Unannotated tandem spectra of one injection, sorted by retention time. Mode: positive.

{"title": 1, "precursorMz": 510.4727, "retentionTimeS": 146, "ions": [[57.034, 209], [59.060, 209], [60.085, 626], [70.091, 209], [75.064, 209], [85.032, 4246], [86.933, 209], [95.082, 209], [104.109, 835], [105.116, 209], [111.122, 209], [121.089, 209], [129.084, 209], [136.070, 209], [137.056, 209], [155.017, 209], [179.074, 209], [181.028, 417], [184.076, 1044], [185.080, 209], [223.204, 209], [240.110, 417], [283.197, 417], [339.306, 417], [451.407, 417], [475.307, 626], [508.396, 5103], [510.467, 10000]]}

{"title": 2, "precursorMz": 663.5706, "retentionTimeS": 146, "ions": [[59.052, 601], [67.903, 601], [85.029, 1202], [144.153, 601], [184.077, 10000], [190.980, 601], [282.054, 601], [339.286, 601], [355.676, 601], [375.146, 601], [395.923, 601], [403.269, 601], [410.962, 515], [431.296, 601], [451.386, 1202], [461.555, 601], [490.756, 515], [493.812, 515], [495.287, 1202], [497.532, 515], [510.467, 9556], [522.502, 1202], [551.352, 2404], [578.412, 601], [580.621, 601], [607.415, 5020], [615.669, 601], [616.614, 601]]}

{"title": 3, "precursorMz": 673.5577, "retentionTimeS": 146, "ions": [[184.081, 10000], [673.562, 1049]]}

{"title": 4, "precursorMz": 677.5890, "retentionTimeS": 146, "ions": [[184.079, 10000], [677.580, 1103]]}

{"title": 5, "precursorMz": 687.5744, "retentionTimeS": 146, "ions": [[86.098, 313], [184.079, 10000], [677.587, 1980], [687.574, 894]]}

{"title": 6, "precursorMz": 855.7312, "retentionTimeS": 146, "ions": [[62.937, 624], [86.099, 1248], [109.995, 624], [130.053, 1248], [173.068, 624], [184.076, 10000], [188.997, 624], [198.212, 624], [284.045, 624], [288.026, 624], [313.258, 624], [322.176, 1248], [368.695, 624], [380.196, 624], [417.449, 624], [442.071, 624], [447.789, 624], [524.080, 624], [546.472, 624], [560.058, 624], [599.113, 624], [600.941, 624], [622.617, 624], [687.537, 2496], [754.575, 1873], [770.533, 1873], [796.599, 1248], [837.575, 1248]]}

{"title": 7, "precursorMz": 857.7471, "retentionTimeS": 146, "ions": [[82.958, 1007], [104.043, 1007], [110.075, 1007], [184.076, 10000], [186.087, 1007], [226.210, 1007], [228.044, 1007], [230.259, 1007], [243.782, 1007], [386.085, 1007], [484.589, 1007], [507.861, 1007], [546.597, 1007], [621.583, 1007], [648.308, 1007], [664.279, 1007], [674.631, 1007], [718.731, 1007], [734.513, 1007], [737.067, 2014], [737.589, 2014], [754.579, 2014], [772.532, 2014], [798.595, 3021], [839.602, 2014], [839.740, 2014], [855.538, 2014], [855.657, 5011]]}

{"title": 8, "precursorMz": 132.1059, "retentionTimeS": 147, "ions": [[41.041, 6665], [42.041, 2856], [44.051, 3333], [45.943, 2856], [48.968, 3333], [51.024, 2856], [55.063, 2856], [55.966, 2856], [57.061, 3333], [58.025, 2856], [58.996, 3333], [62.933, 6665], [63.995, 2856], [65.039, 2856], [68.054, 6665], [69.070, 6665], [70.066, 6665], [73.006, 2856], [73.877, 2856], [75.956, 2856], [77.040, 10000], [78.960, 2856], [95.937, 3333], [104.049, 3333], [105.039, 3333], [115.056, 3333], [117.062, 3333], [128.883, 3333]]}

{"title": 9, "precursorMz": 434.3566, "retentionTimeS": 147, "ions": [[57.072, 121], [60.083, 374], [71.073, 182], [86.099, 2207], [98.989, 121], [104.111, 121], [125.003, 2400], [166.072, 182], [184.077, 2700], [350.156, 121], [434.357, 10000]]}

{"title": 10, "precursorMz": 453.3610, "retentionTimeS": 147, "ions": [[60.082, 360], [69.070, 721], [70.067, 360], [76.017, 360], [86.099, 721], [96.082, 360], [114.099, 721], [120.087, 1082], [121.092, 360], [125.003, 1442], [136.065, 721], [137.067, 721], [147.068, 360], [166.067, 360], [180.116, 360], [184.083, 1082], [209.173, 1082], [226.201, 360], [227.190, 360], [228.167, 360], [234.137, 360], [256.009, 360], [272.186, 360], [279.172, 360], [322.254, 1442], [434.360, 8516], [435.351, 10000], [453.356, 8696]]}

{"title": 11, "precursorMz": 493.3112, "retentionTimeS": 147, "ions": [[67.052, 503], [83.090, 503], [85.100, 503], [95.085, 503], [97.109, 1006], [98.987, 503], [107.915, 503], [109.080, 1006], [111.120, 503], [120.077, 503], [121.108, 1006], [135.121, 1006], [136.065, 1006], [137.016, 503], [150.905, 503], [151.150, 503], [155.019, 2012], [174.020, 503], [184.083, 1006], [185.040, 503], [211.171, 503], [230.011, 503], [243.028, 503], [244.727, 503], [339.301, 10000], [435.356, 1006], [453.368, 1509], [475.307, 1006]]}

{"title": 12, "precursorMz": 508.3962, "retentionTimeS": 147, "ions": [[59.051, 66], [60.084, 66], [71.075, 132], [85.030, 66], [86.101, 264], [95.086, 132], [104.109, 1399], [104.895, 66], [109.027, 66], [125.003, 198], [136.069, 66], [143.083, 66], [154.986, 66], [159.920, 66], [166.072, 132], [172.996, 66], [180.814, 66], [181.037, 198], [184.081, 479], [188.136, 66], [206.077, 66], [213.822, 66], [230.178, 66], [240.108, 392], [265.266, 66], [339.304, 264], [506.838, 132], [508.399, 10000]]}

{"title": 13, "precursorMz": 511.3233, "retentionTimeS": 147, "ions": [[57.069, 363], [67.052, 363], [81.053, 363], [83.086, 725], [85.035, 725], [96.879, 363], [98.983, 363], [104.104, 363], [124.073, 363], [133.092, 363], [135.126, 363], [136.061, 363], [149.144, 363], [150.067, 363], [155.016, 1450], [173.029, 1088], [177.172, 363], [181.034, 363], [184.079, 725], [184.946, 363], [195.140, 363], [240.114, 725], [247.067, 1088], [265.261, 1088], [339.299, 10000], [340.301, 725], [475.313, 1088], [508.396, 8574]]}

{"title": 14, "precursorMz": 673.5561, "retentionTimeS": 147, "ions": [[184.079, 10000], [673.558, 1901]]}

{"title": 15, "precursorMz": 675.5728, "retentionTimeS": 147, "ions": [[184.081, 10000], [675.577, 888]]}

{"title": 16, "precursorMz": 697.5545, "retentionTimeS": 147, "ions": [[86.098, 1000], [184.081, 10000], [514.489, 685], [638.480, 4023], [657.569, 346], [675.577, 2031], [697.553, 7285]]}

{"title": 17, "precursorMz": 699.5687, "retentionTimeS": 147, "ions": [[73.017, 140], [86.099, 421], [87.081, 140], [125.000, 140], [146.984, 281], [160.988, 140], [168.068, 140], [184.083, 3657], [222.813, 140], [307.093, 140], [308.192, 140], [314.229, 140], [365.894, 140], [392.402, 140], [469.972, 140], [473.837, 140], [484.713, 140], [492.018, 140], [494.543, 140], [514.482, 701], [515.468, 140], [516.505, 698], [525.014, 140], [531.150, 140], [638.483, 1483], [640.477, 2876], [697.560, 3740], [699.570, 10000]]}

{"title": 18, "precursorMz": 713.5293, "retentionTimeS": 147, "ions": [[86.098, 708], [87.926, 708], [110.011, 708], [128.892, 708], [184.083, 4298], [186.052, 708], [263.874, 708], [269.268, 708], [272.008, 708], [273.319, 708], [286.280, 708], [296.284, 708], [319.877, 708], [339.003, 708], [395.839, 708], [396.964, 708], [409.291, 708], [412.408, 708], [416.209, 1416], [423.885, 708], [475.276, 708], [516.512, 1416], [530.450, 1416], [571.494, 1416], [572.509, 1416], [640.481, 4013], [654.459, 8348], [699.570, 10000]]}

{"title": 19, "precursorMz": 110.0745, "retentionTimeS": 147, "ions": [[40.999, 4285], [42.035, 10000], [43.052, 4285], [43.918, 5000], [45.933, 4285], [51.956, 4285], [54.037, 5000], [55.064, 4285], [56.051, 10000], [56.961, 5000], [61.967, 4285], [66.036, 5000], [67.889, 4285], [69.049, 5000], [71.093, 4285], [72.076, 4285], [78.020, 4285], [78.974, 4285], [80.053, 5000], [81.044, 5000], [82.057, 10000], [83.068, 5000], [87.876, 4285], [88.011, 4285], [91.096, 4285], [92.054, 4285], [92.866, 4285], [93.051, 10000]]}

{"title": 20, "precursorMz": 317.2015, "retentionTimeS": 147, "ions": [[50.936, 2000], [81.069, 6001], [86.005, 2000], [97.015, 2000], [119.093, 3999], [132.011, 2000], [133.103, 2000], [136.075, 2000], [137.049, 2000], [139.064, 2000], [144.040, 2000], [147.085, 7998], [149.137, 2000], [151.069, 3999], [159.799, 2000], [167.059, 2000], [177.131, 2000], [183.120, 2000], [183.978, 2000], [196.184, 3999], [220.170, 2000], [226.161, 2000], [237.144, 2000], [238.182, 2000], [239.218, 2000], [254.169, 10000], [257.114, 2000], [272.182, 6001]]}

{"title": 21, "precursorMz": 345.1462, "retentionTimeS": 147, "ions": [[40.911, 347], [44.053, 347], [59.985, 347], [66.897, 347], [75.086, 347], [81.074, 347], [87.076, 347], [95.089, 347], [119.036, 347], [124.069, 347], [128.073, 347], [136.069, 10000], [147.086, 347], [163.124, 347], [188.929, 347], [196.184, 347], [207.180, 694], [210.082, 2695], [224.210, 694], [242.218, 347], [254.166, 347], [265.176, 347], [282.165, 347], [317.188, 347], [328.197, 347]]}

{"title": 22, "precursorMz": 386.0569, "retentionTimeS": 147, "ions": [[85.030, 3401], [136.065, 10000], [327.261, 854]]}

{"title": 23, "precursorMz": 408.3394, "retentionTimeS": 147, "ions": [[60.082, 1459], [71.075, 583], [86.099, 5007], [125.002, 10000], [136.064, 1459], [184.077, 7494]]}

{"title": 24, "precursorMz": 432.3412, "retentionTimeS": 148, "ions": [[62.966, 756], [86.098, 3022], [125.000, 2266], [135.057, 756], [136.057, 1511], [147.134, 756], [169.216, 756], [184.077, 3022], [225.076, 756], [254.106, 756], [263.880, 756], [268.102, 756], [269.008, 648], [301.679, 648], [301.811, 648], [302.343, 648], [304.966, 648], [305.774, 648], [311.090, 648], [311.195, 648], [311.959, 648], [312.232, 648], [313.975, 756], [315.284, 648], [357.773, 756], [370.387, 756], [408.342, 6079], [432.338, 10000]]}

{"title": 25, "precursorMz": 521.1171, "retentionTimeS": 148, "ions": [[136.065, 10000]]}

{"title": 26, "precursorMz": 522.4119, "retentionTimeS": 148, "ions": [[44.049, 464], [71.888, 464], [82.007, 464], [104.109, 927], [136.069, 10000], [137.067, 3145], [181.030, 927], [181.935, 464], [182.145, 464], [184.083, 1390], [191.770, 464], [240.103, 464], [314.944, 397], [316.153, 397], [316.803, 397], [317.792, 397], [318.671, 397], [335.949, 464], [350.411, 464], [367.329, 464], [368.396, 464], [448.381, 464], [452.363, 464], [456.533, 464], [490.734, 464], [497.682, 464], [504.392, 927], [522.405, 3577]]}

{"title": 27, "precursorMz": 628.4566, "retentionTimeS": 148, "ions": [[65.000, 1641], [104.112, 3281], [132.082, 1641], [133.082, 1641], [134.888, 1641], [136.070, 1641], [161.874, 1641], [167.077, 1641], [184.076, 6562], [185.072, 1641], [228.212, 1641], [259.158, 1641], [279.950, 1641], [287.909, 1641], [298.942, 1641], [301.330, 1641], [321.095, 1641], [342.118, 1641], [349.307, 1641], [350.390, 1641], [370.852, 1641], [375.102, 1641], [376.418, 1641], [379.763, 1641], [384.345, 1641], [401.254, 1641], [522.405, 3281], [628.463, 10000]]}

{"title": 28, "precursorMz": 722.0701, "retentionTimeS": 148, "ions": [[45.071, 609], [133.964, 1218], [136.064, 609], [141.890, 609], [164.893, 609], [184.081, 5942], [185.082, 1218], [263.125, 609], [375.696, 609], [384.913, 609], [470.356, 609], [476.867, 609], [497.968, 609], [502.532, 609], [520.528, 609], [539.301, 609], [539.474, 609], [569.359, 609], [580.536, 609], [628.473, 1218], [686.462, 609], [691.974, 609], [692.547, 1218], [693.057, 609], [705.108, 609], [705.485, 609], [716.506, 609], [722.076, 10000]]}

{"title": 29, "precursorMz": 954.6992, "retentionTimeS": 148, "ions": [[136.056, 1884], [184.083, 1884], [223.784, 1884], [276.850, 1884], [452.252, 1884], [563.412, 1884], [569.312, 1884], [595.493, 1884], [597.405, 1884], [664.105, 1614], [692.525, 3767], [710.488, 3767], [721.555, 3767], [722.069, 7534], [722.583, 9419], [723.561, 1884], [725.491, 1884], [727.544, 1884], [727.726, 1884], [756.727, 1884], [779.524, 1884], [821.510, 1884], [823.545, 1884], [847.570, 1884], [869.522, 1884], [936.653, 1884], [945.560, 1884], [954.713, 10000]]}

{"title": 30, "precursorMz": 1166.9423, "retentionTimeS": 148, "ions": [[66.091, 2500], [255.951, 2500], [266.836, 2500], [285.708, 2500], [416.445, 2500], [424.183, 2500], [435.139, 2500], [525.777, 2500], [556.495, 2500], [609.363, 2142], [610.272, 2142], [613.787, 2142], [614.487, 2142], [640.548, 2500], [661.774, 2500], [710.507, 2500], [715.321, 2500], [723.550, 2500], [724.541, 2500], [807.296, 2500], [823.606, 5000], [869.538, 2500], [933.133, 2500], [954.509, 2500], [954.705, 2500], [954.948, 2500], [1137.152, 2500], [1166.936, 10000]]}

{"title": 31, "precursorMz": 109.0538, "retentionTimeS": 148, "ions": [[40.958, 8569], [41.070, 8569], [42.989, 8569], [43.965, 10000], [45.927, 8569], [48.998, 10000], [51.972, 8569], [54.036, 10000], [55.055, 8569], [56.006, 8569], [56.999, 8569], [62.892, 8569], [65.039, 8569], [67.043, 8569], [69.904, 8569], [73.067, 8569], [75.908, 8569], [76.941, 10000], [80.058, 10000], [81.053, 10000], [82.052, 10000], [84.903, 8569], [89.006, 8569], [89.911, 10000], [91.032, 8569], [91.904, 8569], [92.063, 8569], [92.889, 8569]]}

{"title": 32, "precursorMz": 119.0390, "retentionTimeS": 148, "ions": [[40.018, 1637], [41.039, 1909], [42.032, 1909], [43.021, 1909], [44.051, 1909], [44.922, 1637], [52.023, 1637], [53.017, 1637], [53.912, 1637], [56.050, 3818], [56.910, 1637], [57.034, 3818], [57.975, 1637], [59.050, 7637], [60.048, 3818], [60.978, 1637], [62.058, 1637], [62.932, 1637], [65.018, 9546], [67.032, 5728], [70.080, 1637], [74.061, 1909], [77.014, 1909], [78.073, 1637], [78.994, 1637], [85.995, 1637], [92.027, 10000], [119.042, 9546]]}

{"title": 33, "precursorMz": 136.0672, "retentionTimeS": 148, "ions": [[67.031, 504], [92.028, 1523], [94.044, 656], [119.039, 10000], [136.067, 3647]]}

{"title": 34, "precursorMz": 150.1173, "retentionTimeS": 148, "ions": [[45.033, 426], [65.015, 431], [67.032, 368], [70.065, 942], [88.079, 304], [92.027, 1476], [94.044, 784], [109.055, 375], [119.039, 10000], [136.067, 3254]]}

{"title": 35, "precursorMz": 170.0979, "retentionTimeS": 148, "ions": [[56.051, 879], [81.046, 326], [82.054, 320], [83.062, 2988], [93.046, 2172], [110.075, 10000]]}

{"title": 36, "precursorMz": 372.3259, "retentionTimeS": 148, "ions": [[60.082, 539], [85.030, 10000], [211.210, 376], [313.256, 845], [372.323, 1829]]}

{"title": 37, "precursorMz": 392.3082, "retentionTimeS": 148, "ions": [[42.039, 484], [44.051, 10000], [60.077, 484], [71.087, 968], [85.033, 4309], [104.114, 484], [116.070, 484], [136.064, 1936], [142.031, 484], [144.109, 484], [149.024, 1451], [162.954, 1451], [184.081, 484], [211.214, 1451], [222.034, 968], [239.146, 484], [244.790, 484], [246.096, 484], [252.167, 484], [264.269, 484], [265.266, 484], [307.071, 484], [308.182, 484], [313.261, 968], [315.121, 484], [362.769, 968], [363.291, 968], [372.334, 3364]]}

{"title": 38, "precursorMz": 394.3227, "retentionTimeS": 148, "ions": [[43.924, 818], [44.051, 10000], [85.029, 1637], [95.088, 1637], [104.111, 818], [113.064, 818], [123.123, 818], [149.022, 818], [152.807, 818], [184.079, 818], [196.247, 818], [221.268, 818], [222.897, 818], [253.884, 702], [254.122, 702], [255.288, 702], [257.042, 702], [257.960, 702], [258.062, 702], [258.801, 702], [260.247, 702], [261.196, 702], [261.903, 702], [293.350, 818], [334.809, 818], [341.721, 818], [377.267, 818], [390.822, 818]]}

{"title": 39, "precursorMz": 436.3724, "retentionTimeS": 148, "ions": [[45.034, 337], [60.083, 1784], [71.075, 505], [86.098, 7595], [98.989, 337], [125.003, 10000], [184.079, 6486], [186.087, 337]]}

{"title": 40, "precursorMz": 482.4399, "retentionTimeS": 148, "ions": [[60.084, 1129], [61.078, 1129], [85.030, 10000], [104.111, 2259], [136.069, 2259], [142.143, 1129], [144.095, 1129], [145.052, 1129], [151.053, 1129], [161.822, 1129], [168.876, 1129], [184.081, 2259], [192.988, 1129], [197.141, 1129], [203.915, 1129], [204.046, 1129], [242.113, 1129], [249.976, 1129], [278.736, 1129], [288.296, 1129], [303.322, 1129], [308.340, 1129], [333.081, 1129], [334.030, 2259], [339.257, 1129], [389.775, 1129], [423.371, 2259], [480.382, 5618]]}

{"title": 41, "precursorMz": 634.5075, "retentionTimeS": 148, "ions": [[56.934, 283], [89.063, 283], [104.112, 2878], [134.170, 283], [136.062, 566], [142.972, 283], [175.089, 283], [184.077, 5742], [185.082, 283], [197.203, 283], [229.109, 283], [242.978, 283], [258.114, 566], [288.685, 283], [293.759, 283], [319.138, 283], [320.186, 283], [327.299, 283], [328.750, 283], [344.869, 283], [348.789, 283], [364.082, 283], [373.102, 283], [389.126, 283], [426.200, 283], [451.439, 283], [616.499, 1805], [634.505, 10000]]}

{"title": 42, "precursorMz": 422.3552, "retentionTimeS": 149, "ions": [[42.033, 673], [45.059, 673], [48.063, 577], [50.081, 577], [60.083, 1346], [86.100, 2693], [89.078, 673], [101.086, 673], [125.005, 2693], [136.069, 1346], [149.031, 673], [156.079, 673], [184.083, 2019], [219.136, 673], [263.746, 577], [263.940, 577], [264.296, 577], [265.836, 577], [267.137, 577], [267.307, 577], [267.927, 577], [268.715, 577], [292.929, 673], [321.964, 673], [362.782, 673], [376.208, 673], [388.040, 673], [422.356, 10000]]}

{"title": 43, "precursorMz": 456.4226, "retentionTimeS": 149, "ions": [[59.065, 707], [60.084, 1414], [71.090, 707], [85.033, 4866], [86.096, 3535], [116.916, 707], [122.916, 707], [136.070, 1414], [144.105, 707], [146.981, 707], [177.871, 707], [184.079, 707], [262.936, 707], [268.185, 707], [280.275, 707], [284.108, 707], [291.144, 707], [293.978, 606], [294.890, 606], [313.711, 707], [316.665, 707], [339.928, 707], [346.868, 707], [349.046, 707], [388.378, 707], [397.263, 10000], [422.350, 2827], [456.419, 8887]]}

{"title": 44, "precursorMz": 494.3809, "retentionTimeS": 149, "ions": [[44.050, 4673], [62.058, 422], [69.073, 422], [71.086, 422], [85.033, 422], [104.114, 844], [109.083, 422], [136.067, 1688], [142.026, 844], [155.022, 422], [166.066, 422], [181.035, 422], [184.075, 1688], [240.112, 422], [298.065, 422], [315.273, 422], [322.362, 6665], [339.309, 422], [340.371, 4421], [397.271, 844], [420.348, 844], [434.111, 422], [435.391, 422], [436.227, 422], [436.357, 422], [456.425, 1688], [476.373, 3699], [494.377, 10000]]}

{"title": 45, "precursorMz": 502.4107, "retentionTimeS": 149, "ions": [[57.077, 1743], [85.032, 1743], [86.981, 1743], [112.006, 1743], [136.047, 1743], [142.039, 1743], [154.028, 1743], [167.915, 1743], [184.079, 1743], [193.111, 1743], [195.975, 1743], [252.272, 1743], [313.285, 6973], [315.134, 1743], [322.365, 5229], [340.379, 3486], [356.042, 1743], [367.293, 1743], [371.271, 1743], [374.702, 1743], [394.436, 1743], [406.167, 1743], [420.319, 1743], [430.718, 1743], [443.250, 3486], [476.364, 3486], [494.389, 3486], [502.418, 10000]]}

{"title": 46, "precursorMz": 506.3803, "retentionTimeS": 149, "ions": [[86.103, 536], [86.977, 268], [104.111, 2490], [125.000, 536], [136.065, 536], [138.989, 268], [177.111, 268], [181.032, 536], [184.083, 268], [213.810, 268], [240.107, 804], [334.153, 268], [337.259, 268], [351.962, 268], [356.034, 268], [377.427, 230], [378.097, 230], [379.325, 230], [382.336, 230], [383.147, 230], [384.130, 268], [408.268, 268], [443.262, 268], [495.834, 268], [502.371, 268], [502.979, 268], [504.818, 268], [506.385, 10000]]}

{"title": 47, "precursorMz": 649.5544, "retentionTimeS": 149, "ions": [[86.099, 332], [104.112, 332], [184.081, 10000], [185.080, 498], [268.105, 332], [506.385, 1411]]}

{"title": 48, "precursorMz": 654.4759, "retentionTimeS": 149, "ions": [[56.061, 850], [86.097, 850], [104.108, 3401], [184.081, 10000], [185.070, 850], [193.004, 850], [198.010, 850], [238.288, 850], [439.943, 729], [441.713, 850], [442.505, 729], [442.954, 729], [443.505, 729], [444.799, 729], [445.009, 729], [446.006, 729], [447.111, 729], [448.190, 729], [458.806, 850], [483.161, 850], [510.972, 850], [531.632, 850], [546.219, 850], [595.393, 1700], [635.829, 850], [636.467, 2551], [649.546, 2551], [654.477, 9048]]}

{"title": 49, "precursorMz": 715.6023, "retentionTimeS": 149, "ions": [[125.003, 311], [170.956, 311], [184.077, 10000], [242.233, 311], [574.504, 623], [654.469, 623], [656.463, 1078], [697.604, 623]]}

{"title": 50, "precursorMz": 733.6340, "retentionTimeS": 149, "ions": [[184.081, 10000], [185.080, 1494]]}

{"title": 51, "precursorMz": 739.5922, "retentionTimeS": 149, "ions": [[86.097, 853], [184.081, 4587], [185.087, 371], [503.313, 618], [556.475, 371], [598.508, 903], [680.461, 3901], [725.611, 371], [733.583, 10000]]}

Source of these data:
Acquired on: ABI Sciex 6600 TripleTOF
Sample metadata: run type: pooled QC; chromatography: Reversed phase; ACQUITY UPLC BEH Amide (100 x 2.1mm,1.7um); material: Breast cancer cells; treatment: quality control; sample source: MCF-7 cell
Dataset: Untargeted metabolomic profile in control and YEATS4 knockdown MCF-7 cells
